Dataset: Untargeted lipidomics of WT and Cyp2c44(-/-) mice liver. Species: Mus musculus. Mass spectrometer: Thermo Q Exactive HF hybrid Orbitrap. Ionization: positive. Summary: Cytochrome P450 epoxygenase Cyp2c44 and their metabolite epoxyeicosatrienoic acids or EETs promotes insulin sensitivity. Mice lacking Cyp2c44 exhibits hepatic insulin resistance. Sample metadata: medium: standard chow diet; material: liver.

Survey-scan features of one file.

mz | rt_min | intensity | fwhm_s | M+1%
1592.066 | 8.07 | 7.4e6 | 4 | 89
736.491 | 8.07 | 5.6e6 | 4 | -
623.504 | 8.07 | 4.3e6 | 6 | 36
938.745 | 8.07 | 4.1e6 | 7 | 69
926.577 | 8.07 | 3.7e6 | 5 | 60
883.534 | 8.07 | 2.4e6 | 4 | 57
924.269 | 8.07 | 2.2e6 | 4 | -
624.593 | 8.07 | 1.5e6 | 8 | 36
841.596 | 8.07 | 1.5e6 | 4 | -
666.494 | 8.07 | 1.2e6 | 8 | 36
594.582 | 8.07 | 9.5e5 | 10 | -
617.441 | 8.07 | 8.9e5 | 8 | -
1542.049 | 8.09 | 9.1e6 | 5 | 102
1524.003 | 8.09 | 8.1e6 | 4 | 95
1566.049 | 8.09 | 3.6e6 | 4 | 114
816.550 | 8.09 | 1.9e6 | 5 | -
478.388 | 8.09 | 1.6e6 | 8 | 40
1560.096 | 8.10 | 7.9e6 | 4 | 102
1584.097 | 8.10 | 5.9e6 | 5 | 86
590.479 | 8.10 | 3.7e6 | 6 | 38
574.482 | 8.10 | 3.5e6 | 6 | 38
539.445 | 8.10 | 3.0e6 | 6 | -
1534.082 | 8.10 | 2.0e6 | 4 | 92
607.508 | 8.10 | 1.4e6 | 4 | -
678.510 | 8.10 | 9.1e5 | 6 | -
774.566 | 8.12 | 8.0e6 | 3 | 53
571.435 | 8.12 | 4.7e6 | 5 | 39
592.493 | 8.12 | 1.8e6 | 9 | -
1550.016 | 8.12 | 1.8e6 | 3 | 104
1573.104 | 8.12 | 1.6e6 | 8 | -
803.600 | 8.12 | 9.4e5 | 6 | -
838.558 | 8.12 | 9.2e5 | 3 | -
790.575 | 8.13 | 3.8e6 | 6 | 55
742.539 | 8.13 | 2.8e6 | 11 | 47
476.380 | 8.13 | 2.1e6 | 11 | 22
800.892 | 8.13 | 1.7e6 | 5 | 50
750.510 | 8.13 | 1.3e6 | 4 | -
842.591 | 8.13 | 1.3e6 | 7 | -
828.556 | 8.13 | 1.2e6 | 7 | -
839.554 | 8.15 | 8.0e6 | 4 | 48
1594.080 | 8.15 | 7.0e6 | 3 | 86
201.638 | 8.15 | 6.2e6 | 5 | -
201.644 | 8.15 | 4.8e6 | 5 | -
852.610 | 8.15 | 3.9e6 | 4 | 69
201.889 | 8.15 | 3.2e6 | 5 | -
827.601 | 8.15 | 3.1e6 | 5 | -
882.599 | 8.15 | 2.4e6 | 7 | 49
201.895 | 8.15 | 2.4e6 | 5 | -
865.574 | 8.15 | 2.3e6 | 3 | -
1548.095 | 8.15 | 2.3e6 | 4 | 113
445.367 | 8.15 | 1.0e6 | 9 | -
606.510 | 8.15 | 9.7e5 | 5 | -
1523.081 | 8.15 | 9.1e5 | 8 | -
1510.080 | 8.17 | 5.0e6 | 4 | 89
764.559 | 8.17 | 1.3e6 | 6 | 62
429.372 | 8.18 | 5.0e6 | 7 | 30
775.152 | 8.18 | 2.2e6 | 6 | -
786.014 | 8.18 | 2.1e6 | 4 | -
844.585 | 8.18 | 1.6e6 | 6 | 71
761.764 | 8.18 | 1.4e6 | 5 | -
751.399 | 8.18 | 1.3e6 | 5 | -
776.145 | 8.18 | 1.1e6 | 5 | -
787.028 | 8.18 | 1.1e6 | 7 | -
523.450 | 8.20 | 7.2e6 | 5 | 39
1518.049 | 8.20 | 3.9e6 | 7 | 90
780.957 | 8.20 | 1.6e6 | 11 | -
267.210 | 8.20 | 1.3e6 | 6 | -
599.503 | 8.22 | 7.5e6 | 6 | 44
859.535 | 8.22 | 5.5e6 | 6 | 54
858.600 | 8.22 | 5.2e6 | 5 | 48
816.592 | 8.22 | 2.5e6 | 4 | 62
788.050 | 8.22 | 2.0e6 | 4 | -
315.195 | 8.22 | 1.3e6 | 6 | -
1494.050 | 8.22 | 1.3e6 | 5 | 117
475.377 | 8.24 | 6.4e6 | 11 | -
1550.111 | 8.24 | 4.6e6 | 6 | 106
814.539 | 8.24 | 3.8e6 | 5 | 69
625.520 | 8.24 | 3.7e6 | 6 | 36
885.551 | 8.24 | 2.6e6 | 6 | 51
822.600 | 8.25 | 9.0e6 | 4 | 56
606.472 | 8.25 | 6.4e6 | 4 | 40
704.524 | 8.25 | 5.3e6 | 3 | -
784.516 | 8.25 | 4.3e6 | 4 | 45
1576.123 | 8.25 | 3.8e6 | 4 | -
333.206 | 8.25 | 3.3e6 | 8 | -
750.510 | 8.25 | 3.3e6 | 3 | 40
718.539 | 8.25 | 3.0e6 | 3 | -
821.587 | 8.25 | 2.8e6 | 3 | -
806.710 | 8.27 | 3.7e6 | 6 | -
1574.109 | 8.27 | 2.6e6 | 5 | 89
208.142 | 8.27 | 2.6e6 | 8 | -
801.889 | 8.27 | 1.7e6 | 7 | -
208.148 | 8.27 | 1.7e6 | 10 | 19
208.393 | 8.27 | 1.4e6 | 8 | -
208.399 | 8.27 | 8.9e5 | 7 | -
201.889 | 8.29 | 5.9e6 | 7 | -
807.663 | 8.29 | 5.1e6 | 6 | -
806.686 | 8.30 | 3.7e6 | 6 | -
806.993 | 8.32 | 3.5e6 | 8 | -
1544.065 | 8.34 | 7.9e6 | 4 | 102
201.644 | 8.34 | 7.9e6 | 7 | 43
1570.081 | 8.34 | 7.5e6 | 5 | 111
1550.111 | 8.34 | 7.0e6 | 4 | 87
201.895 | 8.34 | 3.9e6 | 7 | 43
800.894 | 8.34 | 3.2e6 | 8 | -
812.308 | 8.34 | 3.0e6 | 10 | -
1521.066 | 8.34 | 2.0e6 | 6 | -
852.559 | 8.34 | 2.0e6 | 6 | 57
776.522 | 8.34 | 1.7e6 | 7 | -
557.456 | 8.36 | 7.9e6 | 4 | -
1576.126 | 8.36 | 6.2e6 | 5 | 85
630.510 | 8.36 | 5.9e6 | 3 | -
714.507 | 8.36 | 5.4e6 | 5 | 40
902.576 | 8.36 | 4.8e6 | 4 | 58
780.554 | 8.36 | 4.4e6 | 4 | -
269.226 | 8.36 | 1.9e6 | 4 | -
489.393 | 8.36 | 1.7e6 | 5 | -
285.221 | 8.36 | 1.6e6 | 3 | -
826.594 | 8.36 | 1.5e6 | 4 | -
538.554 | 8.36 | 1.2e6 | 3 | -
822.592 | 8.37 | 8.6e6 | 3 | 20
202.142 | 8.37 | 4.7e6 | 5 | 14
766.575 | 8.37 | 2.3e6 | 4 | -
202.393 | 8.37 | 2.3e6 | 5 | -
878.576 | 8.37 | 2.2e6 | 5 | 43
752.524 | 8.37 | 1.4e6 | 4 | -
814.343 | 8.37 | 1.3e6 | 6 | -
1538.109 | 8.37 | 1.2e6 | 6 | -
786.582 | 8.41 | 5.4e6 | 4 | -
783.505 | 8.41 | 3.2e6 | 4 | -
391.025 | 8.41 | 1.1e6 | 4 | -
1572.095 | 8.42 | 8.5e6 | 4 | 93
782.168 | 8.42 | 2.8e6 | 6 | 178
777.144 | 8.42 | 2.3e6 | 5 | -
788.054 | 8.42 | 2.0e6 | 5 | -
536.164 | 8.44 | 8.3e6 | 4 | 45
706.539 | 8.44 | 7.4e6 | 4 | 40
1496.064 | 8.44 | 3.7e6 | 3 | 97
846.600 | 8.44 | 2.5e6 | 4 | -
834.219 | 8.44 | 2.2e6 | 4 | -
791.578 | 8.44 | 2.1e6 | 4 | -
300.994 | 8.44 | 2.1e6 | 13 | -
835.223 | 8.44 | 2.0e6 | 4 | -
541.461 | 8.44 | 1.8e6 | 5 | -
1578.141 | 8.46 | 4.7e6 | 4 | 89
656.525 | 8.46 | 4.6e6 | 4 | 46
1554.045 | 8.46 | 2.8e6 | 8 | 86
818.605 | 8.46 | 1.3e6 | 9 | 59
1516.904 | 8.48 | 1.4e6 | 4 | -
1461.134 | 8.49 | 2.8e6 | 5 | 87
379.276 | 8.49 | 1.5e6 | 4 | -
379.026 | 8.49 | 1.5e6 | 4 | 45
738.647 | 8.49 | 1.2e6 | 7 | 50
758.651 | 8.51 | 7.1e6 | 8 | 42
758.506 | 8.51 | 5.6e6 | 7 | 47
758.635 | 8.51 | 4.8e6 | 7 | 40
836.545 | 8.51 | 3.7e6 | 4 | 47
758.466 | 8.51 | 2.4e6 | 7 | -
1528.033 | 8.53 | 4.7e6 | 8 | 96
1423.074 | 8.53 | 2.7e6 | 4 | 103
753.415 | 8.53 | 2.4e6 | 4 | -
763.780 | 8.53 | 2.4e6 | 6 | -
758.720 | 8.53 | 1.2e6 | 8 | -
754.407 | 8.53 | 1.2e6 | 6 | -
764.794 | 8.53 | 1.1e6 | 6 | -
792.590 | 8.55 | 4.0e6 | 5 | 45
1555.149 | 8.55 | 2.9e6 | 7 | 134
887.565 | 8.55 | 1.4e6 | 5 | -
627.534 | 8.55 | 1.2e6 | 6 | 56
1498.082 | 8.56 | 4.0e6 | 4 | 101
1504.033 | 8.56 | 3.1e6 | 4 | 99
1557.064 | 8.56 | 9.1e5 | 4 | -
1592.158 | 8.58 | 6.8e6 | 5 | 97
1506.046 | 8.58 | 6.6e6 | 3 | 94
1480.031 | 8.58 | 3.8e6 | 3 | 89
1530.144 | 8.58 | 2.9e6 | 4 | 83
1536.094 | 8.58 | 1.3e6 | 5 | -
1563.109 | 8.58 | 1.1e6 | 4 | -
779.167 | 8.58 | 1.0e6 | 10 | -
1580.159 | 8.59 | 6.3e6 | 5 | 94
812.545 | 8.59 | 5.5e6 | 4 | 54
820.622 | 8.59 | 2.6e6 | 5 | 56
752.608 | 8.59 | 2.1e6 | 5 | -
600.498 | 8.59 | 1.9e6 | 7 | 50
690.509 | 8.59 | 1.3e6 | 4 | 43
1493.127 | 8.59 | 9.6e5 | 3 | -
208.646 | 8.61 | 9.1e6 | 4 | -
720.554 | 8.61 | 7.8e6 | 5 | 47
208.653 | 8.61 | 7.1e6 | 4 | 15
748.528 | 8.61 | 6.2e6 | 4 | 57
778.539 | 8.61 | 5.4e6 | 5 | 53
208.897 | 8.61 | 4.9e6 | 4 | -
208.903 | 8.61 | 3.6e6 | 4 | -
708.557 | 8.61 | 3.1e6 | 5 | 49
203.179 | 8.61 | 1.9e6 | 4 | -
774.546 | 8.61 | 1.8e6 | 4 | 53
880.590 | 8.61 | 1.7e6 | 5 | 45
1512.091 | 8.61 | 1.1e6 | 5 | 89
300.994 | 8.62 | 2.9e6 | 6 | -
840.614 | 8.62 | 2.6e6 | 5 | -
1456.035 | 8.62 | 1.9e6 | 4 | 102
606.509 | 8.62 | 1.8e6 | 4 | -
285.221 | 8.62 | 1.7e6 | 5 | 25
822.600 | 8.64 | 9.0e6 | 4 | 46
862.629 | 8.64 | 8.5e6 | 7 | 48
1432.034 | 8.64 | 7.2e6 | 4 | 95
632.525 | 8.64 | 6.8e6 | 10 | 40
1458.049 | 8.64 | 6.5e6 | 4 | 84
1482.047 | 8.64 | 5.6e6 | 5 | 80
524.502 | 8.64 | 4.2e6 | 3 | -
1488.097 | 8.64 | 3.9e6 | 4 | -
806.570 | 8.64 | 3.5e6 | 8 | 49
718.573 | 8.64 | 3.3e6 | 4 | 52
788.545 | 8.64 | 3.0e6 | 4 | 47
692.560 | 8.64 | 2.7e6 | 4 | -
1509.066 | 8.64 | 2.6e6 | 5 | 63
908.240 | 8.64 | 2.6e6 | 4 | 81
1514.112 | 8.64 | 2.3e6 | 4 | 97
267.210 | 8.64 | 2.2e6 | 4 | 26
1500.091 | 8.64 | 2.1e6 | 7 | 92
1538.100 | 8.64 | 1.7e6 | 5 | -
550.627 | 8.64 | 1.7e6 | 4 | -
369.351 | 8.64 | 1.5e6 | 6 | 32
620.525 | 8.64 | 1.1e6 | 4 | 50
539.445 | 8.64 | 1.1e6 | 4 | -
1582.173 | 8.65 | 6.0e6 | 7 | 100
824.615 | 8.65 | 4.2e6 | 3 | 40
918.608 | 8.65 | 2.5e6 | 2 | -
644.525 | 8.65 | 1.8e6 | 3 | -
629.551 | 8.65 | 1.7e6 | 3 | -
209.148 | 8.65 | 1.6e6 | 6 | -
337.273 | 8.65 | 1.4e6 | 3 | -
776.559 | 8.65 | 9.4e5 | 5 | 64
202.646 | 8.66 | 8.7e6 | 4 | 14
610.184 | 8.66 | 6.9e6 | 3 | 55
202.652 | 8.66 | 6.8e6 | 4 | -
202.897 | 8.66 | 4.5e6 | 4 | -
780.555 | 8.66 | 1.8e6 | 4 | 46
754.539 | 8.68 | 5.1e6 | 4 | 44
750.544 | 8.68 | 4.7e6 | 5 | 45
202.903 | 8.68 | 3.4e6 | 4 | -
723.512 | 8.68 | 2.2e6 | 3 | -
1564.126 | 8.68 | 1.9e6 | 4 | 94
1560.128 | 8.68 | 1.7e6 | 3 | 116
1596.189 | 8.70 | 7.1e6 | 6 | 82
724.529 | 8.70 | 6.2e6 | 6 | 38
582.509 | 8.70 | 3.8e6 | 5 | 41
818.569 | 8.70 | 3.8e6 | 4 | 54
1502.110 | 8.70 | 1.9e6 | 7 | 87
1449.044 | 8.70 | 1.6e6 | 5 | 121
1510.116 | 8.70 | 1.4e6 | 4 | 106
1544.160 | 8.71 | 7.5e6 | 5 | 103
1484.100 | 8.71 | 2.4e6 | 4 | -
1585.098 | 8.75 | 4.6e6 | 4 | 67
781.127 | 8.77 | 1.9e6 | 6 | -
1403.104 | 8.77 | 1.9e6 | 4 | -
730.539 | 8.77 | 1.8e6 | 4 | 44
1453.120 | 8.78 | 6.0e6 | 4 | 97
820.621 | 8.78 | 5.4e6 | 6 | 56
1560.095 | 8.78 | 3.5e6 | 4 | 96
1427.104 | 8.78 | 3.1e6 | 4 | 95
1529.130 | 8.78 | 2.5e6 | 6 | -
1598.205 | 8.80 | 6.6e6 | 4 | 47
285.221 | 8.80 | 4.5e6 | 4 | -
809.654 | 8.80 | 3.9e6 | 5 | 53
783.640 | 8.80 | 2.6e6 | 6 | 63
520.508 | 8.80 | 2.4e6 | 4 | 44
710.573 | 8.80 | 2.1e6 | 5 | -
1560.193 | 8.80 | 1.8e6 | 5 | 90
851.635 | 8.80 | 1.4e6 | 10 | -
1480.138 | 8.80 | 1.2e6 | 4 | -
667.529 | 8.80 | 1.0e6 | 4 | -
757.623 | 8.81 | 4.6e6 | 5 | 43
203.150 | 8.81 | 4.2e6 | 4 | -
888.648 | 8.81 | 3.7e6 | 5 | 67
203.156 | 8.81 | 3.4e6 | 4 | -
203.401 | 8.81 | 2.1e6 | 4 | -
203.407 | 8.81 | 1.6e6 | 4 | -
1592.158 | 8.81 | 1.5e6 | 4 | 98
983.256 | 8.81 | 1.2e6 | 4 | 79
813.037 | 8.81 | 1.2e6 | 4 | 155
1504.128 | 8.81 | 9.8e5 | 6 | 100
982.258 | 8.81 | 9.0e5 | 5 | -
1486.082 | 8.83 | 5.8e6 | 4 | 96
794.607 | 8.83 | 3.9e6 | 4 | 54
1542.140 | 8.83 | 3.7e6 | 4 | 98
1530.140 | 8.83 | 2.8e6 | 7 | 96
1586.206 | 8.83 | 2.5e6 | 5 | 103
590.514 | 8.83 | 9.5e5 | 10 | -
806.570 | 8.84 | 9.3e6 | 8 | 49
684.203 | 8.84 | 5.6e6 | 4 | 60
1557.158 | 8.84 | 5.6e6 | 7 | -
1462.081 | 8.84 | 4.6e6 | 5 | 80
1568.157 | 8.84 | 3.0e6 | 5 | 96
790.561 | 8.84 | 2.1e6 | 5 | 49
1204.776 | 8.84 | 1.3e6 | 5 | 63
1521.102 | 8.84 | 1.2e6 | 4 | -
804.627 | 8.86 | 6.1e6 | 4 | 49
822.637 | 8.86 | 5.2e6 | 5 | 48
1518.143 | 8.86 | 4.4e6 | 4 | 78
1492.130 | 8.86 | 1.8e6 | 4 | -
1550.106 | 8.86 | 1.6e6 | 3 | 85
803.665 | 8.86 | 9.5e5 | 4 | -
797.656 | 8.87 | 8.5e6 | 3 | 45
622.650 | 8.87 | 3.3e6 | 4 | 47
1526.113 | 8.87 | 2.5e6 | 3 | 91
539.445 | 8.87 | 2.0e6 | 6 | 31
694.561 | 8.87 | 1.9e6 | 5 | 48
669.546 | 8.87 | 1.7e6 | 4 | 40
200.150 | 8.87 | 1.6e6 | 4 | -
200.156 | 8.87 | 1.2e6 | 4 | -
834.640 | 8.87 | 1.0e6 | 4 | -
526.518 | 8.89 | 7.6e6 | 4 | 30
766.612 | 8.89 | 6.8e6 | 4 | 50
540.534 | 8.89 | 3.7e6 | 3 | 52
1522.111 | 8.89 | 3.3e6 | 3 | 89
643.529 | 8.89 | 2.9e6 | 4 | 42
617.515 | 8.89 | 2.8e6 | 4 | 46
1496.101 | 8.89 | 2.2e6 | 3 | 97
1553.131 | 8.89 | 2.1e6 | 3 | -
1564.123 | 8.89 | 1.7e6 | 8 | 97
1387.070 | 8.89 | 1.6e6 | 3 | -
832.664 | 8.89 | 1.5e6 | 4 | 48
890.662 | 8.89 | 1.4e6 | 7 | 70
361.273 | 8.89 | 1.4e6 | 3 | -
649.560 | 8.89 | 1.3e6 | 5 | -
1413.089 | 8.89 | 1.3e6 | 4 | 81
283.205 | 8.89 | 1.1e6 | 5 | -
269.226 | 8.89 | 9.8e5 | 5 | -
777.647 | 8.89 | 9.5e5 | 3 | -
732.555 | 8.90 | 7.5e6 | 4 | 47
672.556 | 8.90 | 4.4e6 | 5 | 49
698.572 | 8.90 | 4.1e6 | 3 | 43
569.493 | 8.90 | 3.4e6 | 5 | 36
872.653 | 8.90 | 3.3e6 | 3 | 54
876.647 | 8.90 | 2.1e6 | 5 | 59
600.498 | 8.90 | 1.3e6 | 6 | -
832.584 | 8.90 | 9.7e5 | 6 | 54
267.210 | 8.91 | 6.8e6 | 6 | 24
1558.173 | 8.91 | 4.2e6 | 5 | 96
567.477 | 8.91 | 2.8e6 | 5 | 42
549.486 | 8.91 | 2.3e6 | 4 | 36
1532.156 | 8.91 | 2.1e6 | 8 | 86
552.534 | 8.91 | 1.9e6 | 5 | -
1566.167 | 8.91 | 1.7e6 | 5 | -
209.654 | 8.91 | 1.3e6 | 4 | -
549.465 | 8.91 | 1.1e6 | 5 | -
209.660 | 8.91 | 9.3e5 | 4 | -
702.543 | 8.93 | 4.7e6 | 4 | 38
311.258 | 8.93 | 4.6e6 | 4 | -
1183.021 | 8.93 | 4.6e6 | 4 | 82
1209.034 | 8.93 | 3.5e6 | 4 | 81
789.552 | 8.93 | 3.3e6 | 5 | -
1584.189 | 8.93 | 2.9e6 | 5 | 107
780.631 | 8.93 | 2.0e6 | 5 | -
1177.029 | 8.93 | 1.9e6 | 4 | -
1056.279 | 8.93 | 1.8e6 | 5 | 100
558.510 | 8.93 | 1.7e6 | 4 | -
1490.154 | 8.93 | 1.4e6 | 3 | -
716.597 | 8.93 | 1.4e6 | 5 | -
1543.184 | 8.93 | 1.3e6 | 3 | -
1550.207 | 8.94 | 7.6e6 | 3 | 96
846.639 | 8.94 | 6.0e6 | 5 | 58
1407.136 | 8.94 | 4.1e6 | 5 | 86
789.535 | 8.94 | 4.0e6 | 5 | -
789.689 | 8.94 | 3.3e6 | 4 | -
874.670 | 8.94 | 3.2e6 | 5 | 53
742.612 | 8.94 | 2.9e6 | 5 | 46
1381.120 | 8.94 | 2.4e6 | 5 | 100
1517.167 | 8.94 | 1.0e6 | 3 | -
300.989 | 8.95 | 2.4e6 | 13 | -
799.641 | 8.95 | 9.4e5 | 9 | -
593.514 | 8.96 | 8.5e6 | 5 | 46
1255.076 | 8.96 | 8.4e6 | 4 | 93
728.560 | 8.96 | 5.3e6 | 6 | 41
636.258 | 8.96 | 2.9e6 | 6 | 47
263.237 | 8.96 | 2.7e6 | 4 | -
203.654 | 8.96 | 2.2e6 | 6 | -
636.869 | 8.96 | 1.8e6 | 3 | -
203.660 | 8.96 | 1.6e6 | 6 | -
704.558 | 8.96 | 1.2e6 | 4 | -
641.512 | 8.96 | 1.0e6 | 4 | -
245.226 | 8.96 | 1.0e6 | 3 | -
203.905 | 8.96 | 9.9e5 | 6 | -
610.264 | 8.98 | 2.7e6 | 4 | -
202.913 | 8.98 | 1.4e6 | 5 | -
1573.264 | 8.98 | 1.4e6 | 4 | -
1433.151 | 8.98 | 1.4e6 | 5 | -
429.372 | 8.98 | 1.3e6 | 18 | -
817.680 | 8.98 | 1.3e6 | 5 | -
615.496 | 8.98 | 1.1e6 | 5 | -
1389.088 | 8.98 | 1.0e6 | 5 | 90
203.911 | 8.98 | 8.9e5 | 5 | -
730.576 | 9.00 | 4.4e6 | 4 | 47
538.519 | 9.00 | 3.5e6 | 5 | -
830.607 | 9.00 | 3.4e6 | 4 | 54
734.607 | 9.00 | 3.1e6 | 4 | 46
676.529 | 9.00 | 2.4e6 | 4 | -
1206.792 | 9.00 | 2.0e6 | 5 | 75
1561.194 | 9.00 | 1.9e6 | 5 | -
